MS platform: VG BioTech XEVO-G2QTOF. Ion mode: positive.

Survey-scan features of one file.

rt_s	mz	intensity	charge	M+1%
259	529.214	4.6e2	-	-
260	620.234	8.7e2	-	-
260	236.143	6.7e2	-	-
260	219.176	6.0e2	-	-
260	649.209	4.6e2	-	-
260	291.088	8.0e2	-	-
260	627.186	7.9e2	-	-
260	652.219	6.7e2	1	27
260	254.153	7.0e2	-	-
260	265.106	5.5e2	-	-
260	637.245	6.3e2	-	-
260	655.166	5.7e2	-	-
260	566.166	5.3e2	1	46
260	485.206	8.6e2	-	-
260	646.267	4.5e2	-	-
260	254.158	5.0e2	-	-
260	834.261	4.9e2	-	-
261	736.307	5.2e2	-	-
261	409.168	1.2e3	-	-
261	485.215	7.0e2	1	27
261	652.225	5.9e2	-	-
261	1356.466	4.6e2	1	72
261	649.205	9.5e2	-	-
261	496.294	6.9e2	-	-
261	134.104	7.5e2	-	-
261	566.157	6.2e2	-	-
261	652.244	5.8e2	-	-
262	620.255	1.0e3	-	-
262	485.205	9.2e2	-	-
262	735.301	5.5e2	-	-
262	416.264	1.3e3	-	-
262	207.140	6.8e2	-	-
262	372.213	6.5e2	-	-
262	837.297	5.8e2	-	-
262	708.286	5.0e2	1	65
262	496.288	8.4e2	-	-
262	668.232	7.2e2	-	-
262	251.135	5.6e2	-	-
262	314.140	5.6e2	-	-
262	662.236	4.5e2	-	-
262	173.133	6.3e2	-	-
262	620.269	5.6e2	-	-
262	303.053	4.7e2	-	-
262	149.132	6.8e2	-	-
262	563.201	5.0e2	-	-
262	512.191	9.7e2	-	-
263	648.231	7.0e2	-	-
263	705.245	5.9e2	-	-
263	303.049	5.5e2	-	-
263	652.235	6.2e2	1	44
263	314.135	5.1e2	-	-
263	337.129	1.0e3	-	-
263	207.064	6.4e2	-	-
263	788.189	4.7e2	-	-
263	664.217	5.9e2	-	-
264	500.185	5.4e2	-	-
264	319.123	5.3e2	-	-
264	251.128	4.5e2	-	-
264	560.267	6.9e2	-	-
264	251.139	4.8e2	-	-
264	834.256	4.7e2	-	-
264	375.236	8.4e2	-	-
264	636.248	1.0e3	-	-
264	213.186	4.8e2	-	-
264	579.277	4.6e2	-	-
264	606.273	1.4e3	-	-
264	251.134	7.3e2	-	-
264	560.272	7.3e2	1	34
264	596.184	6.2e2	-	-
264	596.162	6.6e2	1	28
264	511.189	4.6e2	-	-
265	578.277	9.8e2	-	-
265	788.202	7.4e2	-	-
265	450.117	6.3e2	-	-
265	662.230	1.4e3	1	44
265	416.263	9.0e2	-	-
265	500.198	8.8e2	-	-
265	834.256	5.0e2	-	-
266	479.121	1.2e3	-	-
266	1354.468	7.7e2	-	-
266	111.020	4.8e2	-	-
266	605.263	7.2e2	-	-
266	151.112	6.2e2	-	-
266	1295.417	5.2e2	-	-
266	371.212	8.0e2	-	-
266	410.171	7.8e2	-	-
266	604.275	6.9e2	-	-
266	163.149	5.3e2	-	-
266	1354.454	7.9e2	1	60
266	1295.437	4.9e2	-	-
266	596.163	4.6e2	-	-
267	371.207	1.4e3	-	-
267	416.264	1.2e3	-	-
267	410.167	5.9e2	-	-
267	217.159	4.7e2	-	-
267	678.252	8.3e2	-	-
267	265.179	8.0e2	-	-
267	1354.462	7.1e2	-	-
267	652.227	6.9e2	-	-
267	163.147	4.7e2	-	-
